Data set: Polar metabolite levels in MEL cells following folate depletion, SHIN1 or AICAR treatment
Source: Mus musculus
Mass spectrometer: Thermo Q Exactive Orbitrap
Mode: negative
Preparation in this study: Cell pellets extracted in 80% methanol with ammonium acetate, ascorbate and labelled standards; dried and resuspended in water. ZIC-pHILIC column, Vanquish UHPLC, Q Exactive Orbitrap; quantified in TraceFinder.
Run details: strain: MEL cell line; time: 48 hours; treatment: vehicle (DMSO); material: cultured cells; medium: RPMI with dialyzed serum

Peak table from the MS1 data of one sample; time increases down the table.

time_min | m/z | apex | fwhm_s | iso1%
13.11 | 350.036 | 5.6e5 | 13 | 16
13.11 | 146.993 | 3.2e5 | 16 | -
13.11 | 198.988 | 1.3e5 | 22 | -
13.13 | 374.036 | 4.4e5 | 19 | 16
13.13 | 248.023 | 1.8e5 | 16 | -
13.18 | 361.041 | 5.1e5 | 15 | 10
13.21 | 191.010 | 8.2e4 | 13 | -
13.23 | 321.046 | 1.4e5 | 15 | -
13.23 | 376.052 | 1.1e5 | 32 | -
13.23 | 277.020 | 9.1e4 | 19 | -
13.23 | 191.012 | 9.0e4 | 34 | -
13.26 | 191.011 | 9.2e4 | 41 | -
13.28 | 475.048 | 2.0e5 | 13 | 16
13.28 | 226.531 | 1.8e5 | 12 | 31
13.28 | 332.062 | 1.2e5 | 15 | -
13.31 | 231.014 | 8.7e5 | 13 | 8
13.31 | 163.025 | 4.3e5 | 12 | 5
13.31 | 159.030 | 3.6e5 | 13 | 8
13.31 | 235.009 | 1.7e5 | 12 | -
13.31 | 135.971 | 8.1e4 | 233 | -
13.33 | 289.020 | 1.6e5 | 22 | -
13.38 | 343.042 | 6.5e5 | 13 | 13
13.38 | 186.004 | 2.4e5 | 78 | -
13.38 | 204.015 | 1.5e5 | 13 | -
13.38 | 132.030 | 1.4e5 | 15 | -
13.38 | 271.057 | 1.3e5 | 13 | -
13.38 | 239.003 | 8.1e4 | 105 | -
13.40 | 111.009 | 7.6e5 | 21 | -
13.40 | 337.041 | 5.2e5 | 19 | 12
13.40 | 128.035 | 4.6e5 | 44 | -
13.40 | 204.999 | 2.9e5 | 18 | 6
13.40 | 275.004 | 2.5e5 | 15 | -
13.40 | 273.025 | 2.1e5 | 25 | 11
13.40 | 198.954 | 1.8e5 | 307 | -
13.40 | 245.030 | 8.6e4 | 33 | -
13.43 | 161.009 | 1.0e6 | 25 | 5
13.43 | 332.026 | 2.4e5 | 95 | 16
13.45 | 153.112 | 3.1e5 | 18 | -
13.45 | 124.988 | 1.1e5 | 87 | -
13.45 | 188.939 | 1.0e5 | 37 | -
13.48 | 228.931 | 8.6e4 | 35 | -
13.53 | 316.031 | 1.0e5 | 25 | -
13.53 | 162.960 | 8.8e4 | 38 | -
13.55 | 350.036 | 3.6e5 | 12 | 14
13.55 | 99.009 | 3.5e5 | 198 | -
13.55 | 394.063 | 1.8e5 | 15 | 16
13.55 | 287.004 | 1.7e5 | 30 | -
13.60 | 313.031 | 3.7e5 | 16 | 13
13.60 | 292.977 | 1.0e5 | 13 | -
13.63 | 189.004 | 8.1e5 | 12 | 7
13.63 | 142.998 | 5.3e5 | 32 | -
13.63 | 115.999 | 2.5e5 | 13 | -
13.63 | 189.999 | 8.8e4 | 10 | -
13.65 | 115.003 | 5.4e5 | 19 | 5
13.65 | 170.993 | 3.1e5 | 37 | 8
13.65 | 331.042 | 1.3e5 | 13 | 12
13.68 | 431.047 | 1.6e5 | 13 | 19
13.70 | 140.983 | 1.8e5 | 18 | -
13.70 | 244.993 | 1.4e5 | 15 | -
13.80 | 96.977 | 1.7e5 | 83 | -
13.80 | 314.015 | 1.5e5 | 26 | -
13.82 | 301.050 | 9.0e4 | 35 | -
13.85 | 235.078 | 1.9e5 | 29 | 9
13.85 | 202.035 | 1.6e5 | 22 | -
13.85 | 174.954 | 1.2e5 | 215 | -
13.87 | 195.086 | 8.3e5 | 23 | 7
13.87 | 251.015 | 1.8e5 | 22 | -
13.87 | 188.020 | 1.1e5 | 26 | -
13.90 | 369.198 | 5.6e5 | 16 | 13
13.90 | 347.216 | 2.5e5 | 15 | 14
13.90 | 156.078 | 2.2e5 | 19 | -
13.90 | 174.102 | 1.9e5 | 18 | -
13.90 | 293.175 | 1.9e5 | 371 | 24
13.90 | 521.327 | 1.8e5 | 13 | 22
13.90 | 178.059 | 1.7e5 | 23 | -
13.90 | 229.035 | 1.7e5 | 71 | 10
13.90 | 379.206 | 1.3e5 | 18 | -
13.90 | 391.180 | 1.2e5 | 21 | -
13.90 | 155.994 | 1.1e5 | 46 | -
13.90 | 357.224 | 8.0e4 | 15 | -
13.92 | 232.924 | 2.9e5 | 212 | -
13.92 | 138.093 | 2.1e5 | 21 | -
13.92 | 237.124 | 2.1e5 | 318 | -
13.92 | 173.957 | 1.7e5 | 222 | 16
13.92 | 127.999 | 1.3e5 | 29 | -
13.94 | 154.947 | 3.7e5 | 213 | -
13.94 | 164.056 | 2.0e5 | 38 | -
13.94 | 205.094 | 1.1e5 | 25 | -
13.94 | 182.109 | 9.0e4 | 19 | -
13.99 | 479.072 | 9.5e4 | 15 | -
14.02 | 128.035 | 4.1e5 | 34 | -
14.02 | 289.020 | 1.8e5 | 18 | 12
14.02 | 96.977 | 1.7e5 | 47 | -
14.12 | 317.015 | 3.9e5 | 25 | -
14.12 | 235.953 | 2.1e5 | 50 | -
14.17 | 314.999 | 1.9e5 | 19 | 12
14.17 | 272.041 | 1.1e5 | 19 | -
14.19 | 315.047 | 2.3e5 | 12 | 13
14.19 | 301.020 | 1.6e5 | 36 | 13
14.19 | 294.993 | 9.9e4 | 40 | -
